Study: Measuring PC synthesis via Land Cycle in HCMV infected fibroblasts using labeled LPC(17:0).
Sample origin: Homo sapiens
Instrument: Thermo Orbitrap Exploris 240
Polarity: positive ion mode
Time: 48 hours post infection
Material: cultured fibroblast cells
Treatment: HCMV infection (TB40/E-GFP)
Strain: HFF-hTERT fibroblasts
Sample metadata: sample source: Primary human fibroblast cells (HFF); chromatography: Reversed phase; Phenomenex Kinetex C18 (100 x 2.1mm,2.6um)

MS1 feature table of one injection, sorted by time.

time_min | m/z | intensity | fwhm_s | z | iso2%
5.18 | 348.3109 | 5.5e4 | 8 | - | -
5.19 | 304.2611 | 5.1e5 | 9 | - | -
5.19 | 374.3072 | 2.2e5 | 8 | 1 | -
5.19 | 401.2444 | 1.5e5 | 8 | 1 | -
5.19 | 702.4705 | 1.0e5 | 13 | - | -
5.19 | 683.5433 | 6.8e4 | 6 | 1 | -
5.19 | 355.2725 | 6.7e4 | 7 | - | -
5.19 | 378.2664 | 5.7e4 | 7 | - | -
5.20 | 680.4500 | 4.4e5 | 7 | 1 | -
5.20 | 397.3313 | 2.0e5 | 12 | - | -
5.20 | 257.2478 | 1.2e5 | 8 | - | -
5.20 | 458.4009 | 6.6e4 | 8 | - | -
5.20 | 297.2787 | 5.6e4 | 18 | - | -
5.20 | 369.2404 | 5.2e4 | 8 | - | -
5.21 | 740.5520 | 1.1e5 | 4 | 1 | -
5.21 | 563.5509 | 8.7e4 | 8 | 1 | -
5.21 | 415.2366 | 7.9e4 | 4 | - | -
5.21 | 397.2734 | 7.2e4 | 8 | - | -
5.23 | 642.5150 | 3.0e5 | 6 | 1 | 10
5.23 | 550.3867 | 2.9e5 | 9 | 1 | -
5.23 | 273.0910 | 1.4e5 | 11 | - | -
5.23 | 705.4899 | 1.3e5 | 12 | 1 | -
5.23 | 305.2642 | 8.3e4 | 8 | - | -
5.25 | 696.5252 | 8.7e4 | 6 | 1 | -
5.26 | 598.4889 | 3.1e5 | 6 | 1 | -
5.26 | 343.1694 | 1.0e5 | 9 | - | -
5.27 | 704.4865 | 2.6e5 | 12 | - | -
5.27 | 247.2420 | 1.1e5 | 13 | - | -
5.27 | 383.3997 | 9.3e4 | 8 | - | -
5.27 | 769.5469 | 5.7e4 | 4 | 2 | -
5.28 | 706.4658 | 3.3e5 | 6 | 1 | 26
5.28 | 265.2526 | 3.2e5 | 13 | 1 | -
5.28 | 303.2894 | 1.4e5 | 7 | - | -
5.28 | 747.5340 | 9.2e4 | 4 | - | -
5.28 | 347.3156 | 8.3e4 | 8 | 1 | -
5.28 | 374.2902 | 5.8e4 | 6 | - | -
5.28 | 292.2612 | 5.4e4 | 9 | - | -
5.30 | 554.4627 | 3.5e5 | 5 | 1 | -
5.30 | 664.4551 | 2.1e5 | 10 | 1 | -
5.30 | 652.4994 | 1.1e5 | 5 | 1 | -
5.31 | 339.2894 | 3.5e5 | 7 | 1 | -
5.31 | 703.5384 | 8.7e4 | 11 | - | -
5.31 | 458.4204 | 5.7e4 | 9 | - | -
5.32 | 357.3000 | 5.9e5 | 7 | 1 | 4
5.32 | 678.4707 | 4.4e5 | 9 | - | -
5.32 | 696.4813 | 4.4e5 | 7 | 1 | 9
5.32 | 374.3266 | 1.2e5 | 7 | - | -
5.32 | 400.3226 | 1.1e5 | 6 | 1 | -
5.32 | 415.1438 | 1.1e5 | 6 | 1 | -
5.32 | 725.5208 | 8.7e4 | 4 | 2 | -
5.32 | 748.0357 | 6.7e4 | 4 | - | -
5.32 | 714.4704 | 5.6e4 | 9 | 1 | -
5.32 | 399.3576 | 5.5e4 | 6 | - | -
5.32 | 680.4771 | 5.3e4 | 8 | - | -
5.32 | 427.2602 | 5.2e4 | 6 | - | -
5.33 | 703.5079 | 1.3e5 | 4 | 2 | -
5.33 | 608.4731 | 1.1e5 | 5 | 1 | -
5.33 | 405.2781 | 7.9e4 | 6 | - | -
5.35 | 510.4365 | 2.5e5 | 5 | 1 | -
5.35 | 679.4741 | 1.8e5 | 9 | - | -
5.35 | 533.2797 | 1.4e5 | 6 | 1 | -
5.35 | 408.3684 | 1.3e5 | 6 | - | -
5.35 | 492.4623 | 8.9e4 | 5 | - | -
5.36 | 413.3238 | 6.5e5 | 7 | 1 | -
5.36 | 391.3420 | 3.1e5 | 6 | 1 | -
5.36 | 744.5831 | 5.4e4 | 3 | - | -
5.36 | 633.4340 | 5.3e4 | 8 | - | -
5.37 | 466.3291 | 1.8e5 | 6 | 1 | -
5.37 | 681.4949 | 1.8e5 | 4 | 2 | -
5.37 | 690.4708 | 1.1e5 | 9 | 1 | -
5.37 | 636.4238 | 1.0e5 | 9 | 1 | -
5.37 | 439.3201 | 7.6e4 | 5 | 1 | -
5.37 | 564.4468 | 6.5e4 | 4 | - | -
5.37 | 488.3118 | 6.0e4 | 6 | - | -
5.38 | 659.4817 | 2.4e5 | 4 | 2 | -
5.38 | 466.4103 | 1.0e5 | 6 | 1 | -
5.38 | 383.3134 | 8.0e4 | 6 | - | -
5.39 | 356.3272 | 1.1e5 | 6 | 1 | -
5.40 | 722.4969 | 2.7e5 | 8 | 1 | 11
5.40 | 637.4683 | 1.8e5 | 6 | 2 | -
5.40 | 378.3092 | 1.3e5 | 6 | 1 | -
5.40 | 622.5157 | 8.5e4 | 8 | - | -
5.40 | 510.3920 | 6.6e4 | 9 | - | -
5.41 | 615.4554 | 2.1e5 | 5 | 2 | -
5.41 | 606.4686 | 5.9e4 | 4 | - | -
5.42 | 508.3764 | 9.0e4 | 11 | 1 | -
5.43 | 327.2894 | 6.0e4 | 8 | - | -
5.43 | 457.4477 | 5.2e4 | 5 | - | -
5.44 | 369.3475 | 2.0e5 | 6 | 1 | -
5.44 | 367.2820 | 1.1e5 | 6 | 1 | -
5.44 | 422.3841 | 6.5e4 | 6 | - | -
5.44 | 319.1944 | 5.2e4 | 6 | - | -
5.45 | 311.2945 | 5.1e5 | 8 | 1 | -
5.45 | 398.3629 | 2.8e5 | 23 | - | -
5.45 | 593.4422 | 2.5e5 | 4 | 2 | -
5.45 | 439.3394 | 1.5e5 | 6 | 1 | 23
5.45 | 419.2362 | 1.5e5 | 6 | 1 | -
5.45 | 325.2114 | 1.0e5 | 7 | - | -
5.47 | 571.4293 | 1.9e5 | 5 | 2 | -
5.47 | 387.1819 | 5.3e4 | 8 | - | -
5.48 | 650.4394 | 2.7e5 | 7 | 1 | 9
5.48 | 455.3343 | 2.3e5 | 6 | 1 | -
5.48 | 415.3419 | 1.0e5 | 6 | 1 | -
5.48 | 693.6143 | 8.1e4 | 12 | - | -
5.48 | 298.3104 | 7.4e4 | 6 | - | -
5.48 | 328.3211 | 7.1e4 | 6 | - | -
5.48 | 399.3664 | 6.6e4 | 23 | - | -
5.48 | 380.3524 | 6.2e4 | 13 | - | -
5.48 | 635.4891 | 5.6e4 | 6 | 2 | -
5.48 | 450.3788 | 5.3e4 | 6 | - | -
5.49 | 706.5018 | 5.6e4 | 8 | - | -
5.52 | 549.4159 | 2.0e5 | 5 | 2 | -
5.52 | 296.2948 | 1.8e5 | 6 | - | -
5.52 | 734.4970 | 9.2e4 | 6 | - | -
5.53 | 527.4027 | 1.5e5 | 4 | 2 | -
5.53 | 487.4471 | 1.3e5 | 4 | 1 | -
5.53 | 417.3365 | 9.4e4 | 7 | - | -
5.53 | 361.3312 | 6.1e4 | 8 | - | -
5.54 | 339.2870 | 6.6e5 | 6 | 1 | -
5.55 | 317.3050 | 2.0e5 | 6 | 1 | -
5.55 | 476.4311 | 1.1e5 | 6 | - | -
5.55 | 337.2714 | 1.1e5 | 6 | - | -
5.55 | 664.5105 | 9.7e4 | 6 | 2 | -
5.55 | 505.3900 | 8.2e4 | 6 | - | -
5.55 | 696.5178 | 5.6e4 | 6 | - | -
5.55 | 701.2531 | 5.3e4 | 4 | - | -
5.56 | 397.2924 | 2.1e5 | 6 | - | -
5.56 | 676.4549 | 2.1e5 | 6 | 1 | -
5.56 | 530.4207 | 1.0e5 | 10 | - | -
5.56 | 327.1740 | 5.3e4 | 2 | - | -
5.57 | 692.4863 | 6.2e4 | 4 | - | -
5.58 | 539.5512 | 1.2e5 | 8 | 1 | -
5.58 | 483.3769 | 6.9e4 | 4 | - | -
5.58 | 368.2472 | 5.7e4 | 4 | - | -
5.59 | 385.4153 | 2.6e5 | 6 | - | -
5.59 | 589.5641 | 2.2e5 | 4 | 1 | -
5.59 | 552.4022 | 1.7e5 | 7 | - | -
5.59 | 363.2518 | 1.3e5 | 7 | - | -
5.59 | 693.5308 | 8.9e4 | 4 | - | -
5.59 | 442.3890 | 7.8e4 | 4 | - | -
5.59 | 520.4361 | 7.3e4 | 8 | - | -
5.59 | 732.5177 | 5.3e4 | 16 | - | -
5.60 | 368.4252 | 4.0e5 | 6 | 1 | -
5.60 | 431.1691 | 1.6e5 | 7 | - | -
5.60 | 709.5935 | 1.3e5 | 5 | - | -
5.60 | 708.4810 | 1.1e5 | 6 | 1 | -
5.60 | 363.1819 | 1.1e5 | 7 | - | -
5.60 | 641.4038 | 8.9e4 | 4 | - | -
5.60 | 551.4344 | 8.1e4 | 4 | - | -
5.61 | 355.2519 | 1.9e5 | 7 | - | -
5.61 | 342.3366 | 1.3e5 | 6 | - | -
5.61 | 313.2050 | 1.1e5 | 8 | - | -
5.61 | 499.1565 | 9.5e4 | 8 | - | -
5.61 | 363.1568 | 7.3e4 | 53 | - | -
5.61 | 301.2111 | 7.2e4 | 6 | - | -
5.61 | 817.5428 | 6.5e4 | 5 | - | -
5.62 | 295.1946 | 1.1e5 | 4 | - | -
5.62 | 386.4187 | 6.0e4 | 7 | - | -
5.62 | 405.2102 | 5.5e4 | 8 | - | -
5.63 | 343.3207 | 2.9e5 | 4 | 1 | -
5.63 | 664.5846 | 1.9e5 | 5 | 1 | -
5.63 | 483.2716 | 1.3e5 | 67 | - | -
5.63 | 461.3633 | 9.1e4 | 3 | - | -
5.63 | 904.6934 | 8.8e4 | 2 | - | -
5.63 | 213.1850 | 7.0e4 | 5 | - | -
5.63 | 360.3471 | 6.4e4 | 4 | - | -
5.63 | 380.3525 | 5.2e4 | 9 | - | -
5.64 | 365.3027 | 5.7e5 | 6 | 1 | -
5.64 | 714.6234 | 1.7e5 | 4 | 1 | -
5.64 | 421.3093 | 1.5e5 | 6 | - | -
5.64 | 446.3451 | 1.4e5 | 5 | - | -
5.64 | 653.5027 | 1.2e5 | 4 | - | -
5.64 | 443.3897 | 8.1e4 | 5 | - | -
5.64 | 565.2501 | 7.5e4 | 6 | - | -
5.64 | 409.1620 | 7.3e4 | 13 | - | -
5.64 | 228.2322 | 7.0e4 | 8 | - | -
5.64 | 449.2724 | 7.0e4 | 6 | - | -
5.64 | 277.1796 | 6.9e4 | 8 | - | -
5.64 | 468.3150 | 6.5e4 | 4 | - | -
5.64 | 744.5174 | 6.1e4 | 13 | - | -
5.64 | 503.3559 | 5.3e4 | 8 | - | -
5.64 | 538.1628 | 5.2e4 | 19 | - | -
5.65 | 267.2682 | 5.8e5 | 6 | 1 | -
5.65 | 401.3421 | 5.4e5 | 5 | - | -
5.65 | 827.7339 | 5.3e5 | 4 | - | -
5.65 | 742.6366 | 5.0e5 | 4 | 1 | -
5.65 | 765.6023 | 4.9e5 | 4 | 1 | -
5.65 | 385.3119 | 4.3e5 | 5 | - | -
5.65 | 406.2976 | 4.2e5 | 4 | - | -
5.65 | 451.3003 | 3.4e5 | 6 | 1 | -
5.65 | 444.3853 | 3.1e5 | 4 | 1 | -
5.65 | 450.3044 | 2.6e5 | 4 | - | -
5.65 | 416.3540 | 2.5e5 | 5 | 1 | 18
5.65 | 747.5921 | 2.4e5 | 4 | 1 | -
5.65 | 449.3407 | 1.8e5 | 5 | - | -
5.65 | 578.4181 | 1.6e5 | 6 | - | -
5.65 | 741.6397 | 1.5e5 | 4 | - | -
5.65 | 750.5278 | 1.3e5 | 4 | - | -
5.65 | 721.4907 | 1.1e5 | 3 | - | -
5.65 | 500.4479 | 1.1e5 | 4 | - | -
5.65 | 399.3272 | 1.0e5 | 5 | - | -
5.65 | 464.2642 | 9.6e4 | 10 | - | -
5.65 | 249.2576 | 9.5e4 | 6 | - | -
5.65 | 718.5022 | 9.4e4 | 9 | - | -
5.65 | 732.5532 | 8.8e4 | 14 | - | -
5.65 | 418.3889 | 8.7e4 | 4 | - | -
5.65 | 528.4790 | 8.5e4 | 4 | - | -
5.65 | 562.4100 | 8.3e4 | 5 | - | -
5.65 | 445.3491 | 8.0e4 | 4 | - | -
5.65 | 769.6440 | 7.9e4 | 5 | - | -
5.65 | 860.6671 | 7.3e4 | 4 | - | -
5.65 | 498.3998 | 7.2e4 | 9 | - | -
5.65 | 517.2728 | 5.8e4 | 5 | - | -
5.65 | 448.3441 | 5.5e4 | 4 | - | -
5.65 | 458.4005 | 5.1e4 | 5 | - | -
5.66 | 443.2679 | 3.1e5 | 5 | 1 | -
5.66 | 397.2716 | 3.0e5 | 5 | 1 | -
5.66 | 449.2849 | 2.1e5 | 6 | 1 | -
5.66 | 428.2794 | 1.7e5 | 5 | - | -
5.66 | 465.2500 | 1.3e5 | 5 | - | -
5.66 | 769.5737 | 1.0e5 | 3 | - | -
5.66 | 384.3158 | 1.0e5 | 6 | - | -
5.66 | 439.2561 | 1.0e5 | 4 | - | -
5.66 | 504.4429 | 9.5e4 | 4 | - | -
5.66 | 424.3087 | 9.0e4 | 6 | - | -
5.66 | 495.3077 | 7.9e4 | 6 | - | -
5.66 | 327.3257 | 7.1e4 | 4 | - | -
5.66 | 517.2896 | 6.9e4 | 5 | - | -
5.66 | 514.3951 | 5.2e4 | 11 | - | -
5.67 | 771.5745 | 5.3e5 | 4 | 1 | 24
5.67 | 425.3041 | 4.2e5 | 5 | 1 | -
5.67 | 485.4361 | 2.3e5 | 4 | - | -
5.67 | 423.2138 | 1.8e5 | 101 | - | -
5.67 | 688.4994 | 1.5e5 | 4 | - | -
5.67 | 685.4155 | 1.4e5 | 3 | - | -
5.67 | 367.3361 | 1.2e5 | 6 | - | -
5.67 | 764.6058 | 1.1e5 | 4 | - | -
5.67 | 533.2370 | 1.0e5 | 4 | - | -
5.67 | 446.4202 | 9.9e4 | 4 | - | -
5.67 | 472.4167 | 8.8e4 | 6 | - | -
5.67 | 742.5016 | 8.4e4 | 4 | - | -
5.67 | 423.3081 | 8.3e4 | 5 | - | -
5.67 | 502.4463 | 7.7e4 | 3 | - | -
5.67 | 719.5791 | 5.7e4 | 6 | - | -
5.68 | 798.7193 | 2.9e5 | 4 | 1 | -
5.68 | 825.7333 | 2.6e5 | 4 | - | -
5.68 | 724.5126 | 1.5e5 | 4 | 1 | -
5.68 | 816.6404 | 1.4e5 | 3 | - | -
5.68 | 511.2551 | 1.2e5 | 5 | - | -
5.68 | 473.2828 | 1.0e5 | 4 | - | -
5.68 | 415.3577 | 9.7e4 | 6 | - | -
5.68 | 386.3152 | 8.6e4 | 6 | - | -
5.68 | 466.2746 | 8.1e4 | 5 | - | -
5.68 | 750.6086 | 7.5e4 | 4 | - | -
5.68 | 460.3057 | 5.4e4 | 14 | - | -
5.69 | 441.3728 | 1.6e5 | 6 | - | -
5.69 | 383.3312 | 7.9e4 | 8 | - | -
5.70 | 677.5827 | 1.2e5 | 7 | 1 | -
5.70 | 702.2136 | 1.1e5 | 8 | - | -
5.70 | 419.3520 | 8.9e4 | 5 | - | -
5.70 | 483.3468 | 8.9e4 | 31 | - | -
5.70 | 692.4858 | 5.9e4 | 4 | - | -
5.73 | 525.1723 | 6.6e4 | 5 | - | -
5.74 | 825.6777 | 6.1e5 | 5 | 1 | 14
5.74 | 389.1978 | 1.1e5 | 5 | - | -
5.74 | 298.3104 | 9.3e4 | 4 | - | -
5.74 | 772.6142 | 8.2e4 | 4 | 1 | -
5.74 | 703.2141 | 8.1e4 | 9 | 1 | -
5.74 | 808.6509 | 6.1e4 | 4 | 1 | -
5.75 | 1125.6888 | 1.3e5 | 4 | 1 | -
5.75 | 622.4443 | 1.1e5 | 6 | 1 | -
5.75 | 321.2102 | 9.4e4 | 5 | - | -
5.75 | 457.1849 | 8.9e4 | 5 | - | -
5.75 | 1147.6705 | 8.7e4 | 5 | 1 | -
5.75 | 719.6299 | 5.6e4 | 6 | 1 | -
5.76 | 402.3217 | 2.6e5 | 5 | 1 | -
5.76 | 327.2271 | 1.3e5 | 5 | - | -
5.76 | 728.5887 | 7.7e4 | 5 | 1 | -
5.77 | 441.3547 | 1.4e5 | 5 | - | -
5.77 | 439.3571 | 5.9e4 | 7 | - | -
5.78 | 419.3728 | 5.5e4 | 6 | - | -
5.80 | 883.7194 | 5.9e5 | 6 | 1 | 16
5.80 | 423.3233 | 4.0e5 | 5 | 1 | -
5.80 | 394.3464 | 1.2e5 | 9 | 1 | -
5.80 | 502.4616 | 1.1e5 | 3 | - | -
5.80 | 494.3605 | 9.5e4 | 6 | 1 | -
5.81 | 748.5490 | 4.8e5 | 8 | - | -
5.81 | 240.2686 | 1.6e5 | 11 | 1 | -
5.81 | 336.3262 | 1.5e5 | 6 | 1 | -
5.81 | 616.4630 | 1.4e5 | 8 | - | -
5.81 | 684.5621 | 7.3e4 | 4 | 1 | -
5.82 | 1151.7044 | 7.3e4 | 6 | 1 | -
5.83 | 674.5050 | 1.6e5 | 6 | 1 | -
5.83 | 471.3842 | 1.0e5 | 6 | 2 | -
5.83 | 325.3102 | 9.4e4 | 4 | - | -
5.85 | 941.7610 | 3.1e5 | 6 | 1 | 16
5.85 | 648.4602 | 1.3e5 | 6 | 1 | -
5.85 | 417.2743 | 8.6e4 | 7 | 1 | 34
5.85 | 383.3157 | 6.7e4 | 4 | - | -
5.85 | 397.2918 | 5.8e4 | 4 | - | -
5.85 | 650.4396 | 5.5e4 | 11 | 1 | -
5.86 | 640.5353 | 6.2e4 | 6 | 1 | -
5.86 | 496.4125 | 5.3e4 | 4 | - | -
5.87 | 1139.7047 | 7.7e4 | 3 | 1 | -
5.87 | 584.9422 | 6.3e4 | 3 | 2 | -
5.88 | 999.8026 | 1.5e5 | 4 | 1 | -
5.88 | 1394.7773 | 5.6e4 | 3 | 1 | -
5.89 | 500.4057 | 1.0e5 | 5 | 2 | -
5.90 | 288.9219 | 1.2e5 | 23 | - | -
5.90 | 1372.7944 | 1.2e5 | 4 | 1 | -
5.91 | 798.5887 | 4.4e5 | 5 | 1 | -
5.91 | 722.5330 | 3.8e5 | 8 | 1 | -
5.91 | 750.5635 | 2.0e5 | 13 | - | -
5.91 | 266.2843 | 8.8e4 | 12 | - | -
5.91 | 1213.6786 | 8.6e4 | 6 | - | -
5.91 | 326.3417 | 6.8e4 | 4 | - | -
5.91 | 721.5205 | 6.5e4 | 6 | - | -
5.91 | 806.5539 | 6.5e4 | 4 | - | -
5.91 | 751.6043 | 6.3e4 | 4 | - | -
5.91 | 596.5097 | 6.1e4 | 8 | - | -
5.91 | 475.2368 | 5.9e4 | 3 | - | -
5.91 | 630.4489 | 5.8e4 | 7 | - | -
5.92 | 1169.7148 | 5.7e5 | 6 | 1 | 23
5.92 | 429.2402 | 3.0e5 | 5 | 1 | -
5.92 | 1191.6969 | 2.9e5 | 5 | 1 | 34
5.92 | 261.1485 | 2.3e5 | 5 | - | -
5.92 | 490.3891 | 2.2e5 | 5 | 1 | -
5.92 | 422.3266 | 8.4e4 | 4 | - | -
5.92 | 454.3737 | 8.0e4 | 3 | - | -
5.92 | 262.1518 | 7.3e4 | 3 | - | -
5.92 | 481.2537 | 7.2e4 | 6 | - | -
5.92 | 424.2176 | 6.5e4 | 49 | - | -
5.92 | 440.3583 | 6.3e4 | 20 | - | -
5.92 | 543.2241 | 6.2e4 | 3 | - | -
5.92 | 716.5237 | 5.5e4 | 18 | - | -
5.94 | 464.3733 | 6.0e5 | 5 | 1 | -
5.94 | 435.3217 | 4.1e5 | 5 | 1 | -
5.94 | 562.9290 | 8.5e4 | 3 | - | -
5.94 | 537.9394 | 7.4e4 | 4 | - | -
5.94 | 554.4154 | 6.6e4 | 4 | - | -
5.94 | 529.4268 | 6.5e4 | 3 | 2 | -
5.94 | 636.4596 | 5.4e4 | 6 | - | -
5.95 | 259.1903 | 6.3e5 | 4 | 1 | -
5.95 | 430.3891 | 3.5e5 | 3 | 1 | -
5.95 | 762.5639 | 2.5e5 | 8 | 1 | -
5.95 | 414.4306 | 1.4e5 | 5 | - | -
5.95 | 436.3422 | 1.2e5 | 6 | 1 | -
5.95 | 737.6250 | 1.1e5 | 5 | 1 | -
5.95 | 784.5491 | 8.8e4 | 13 | 1 | -
5.95 | 788.5448 | 8.6e4 | 5 | - | -
5.95 | 681.5252 | 7.5e4 | 6 | - | -
5.95 | 402.3574 | 7.0e4 | 4 | - | -
5.95 | 778.6187 | 6.5e4 | 3 | - | -
5.96 | 1356.7993 | 5.2e5 | 4 | 1 | 38
5.96 | 458.4204 | 4.6e5 | 4 | 1 | -
5.96 | 1378.7817 | 4.2e5 | 4 | 1 | 39
5.96 | 1373.8272 | 3.3e5 | 4 | 1 | 37
5.96 | 401.3414 | 3.2e5 | 4 | 1 | -
5.96 | 388.3424 | 2.8e5 | 4 | 1 | -
5.96 | 783.5743 | 2.3e5 | 4 | 1 | -
5.96 | 711.8761 | 2.0e5 | 3 | 2 | -
5.96 | 241.1797 | 1.4e5 | 4 | - | -
5.96 | 444.4047 | 1.3e5 | 3 | - | -
5.96 | 425.3239 | 9.3e4 | 5 | - | -
5.96 | 383.3310 | 8.4e4 | 6 | - | -
5.96 | 502.4616 | 8.3e4 | 4 | - | -
5.96 | 757.5954 | 8.2e4 | 3 | - | -
5.96 | 680.5223 | 7.2e4 | 5 | - | -
5.96 | 476.3947 | 6.1e4 | 7 | - | -
5.96 | 735.5362 | 5.6e4 | 8 | - | -
5.96 | 365.3026 | 5.5e4 | 3 | - | -
5.96 | 504.4619 | 5.5e4 | 8 | - | -
5.96 | 323.2946 | 5.1e4 | 4 | - | -
5.97 | 700.8856 | 2.5e5 | 4 | 2 | -
5.97 | 345.3363 | 2.1e5 | 5 | 1 | -
5.97 | 508.1883 | 1.2e5 | 3 | - | -
5.97 | 814.6043 | 1.2e5 | 6 | 1 | -
5.97 | 580.4337 | 9.6e4 | 6 | - | -
5.97 | 678.5068 | 9.3e4 | 11 | - | -
5.97 | 818.5900 | 8.3e4 | 18 | - | -
5.97 | 423.3234 | 6.8e4 | 5 | - | -
5.98 | 571.3968 | 5.0e5 | 4 | 1 | -
5.98 | 367.3183 | 4.7e5 | 4 | 1 | -
5.98 | 647.5120 | 1.4e5 | 6 | 1 | -
5.98 | 776.2325 | 1.3e5 | 5 | 1 | 49
5.98 | 564.4023 | 8.2e4 | 4 | - | -
5.98 | 815.4834 | 8.1e4 | 6 | - | -
5.98 | 540.9156 | 7.4e4 | 3 | 2 | -
5.98 | 532.4018 | 5.7e4 | 4 | - | -
5.99 | 566.4415 | 1.4e5 | 5 | 1 | -
5.99 | 810.5280 | 1.2e5 | 4 | 1 | -
5.99 | 819.5592 | 7.3e4 | 5 | - | -
6.00 | 1176.2029 | 2.1e5 | 3 | 1 | -
6.00 | 350.3417 | 1.8e5 | 5 | 1 | -
6.00 | 369.3516 | 1.7e5 | 5 | 1 | -
6.00 | 366.3240 | 1.2e5 | 12 | 2 | -
6.00 | 596.3375 | 1.0e5 | 4 | 2 | -
6.00 | 1194.6742 | 9.5e4 | 3 | - | -
6.00 | 700.5723 | 9.1e4 | 3 | - | -
6.00 | 773.5524 | 8.4e4 | 15 | - | -
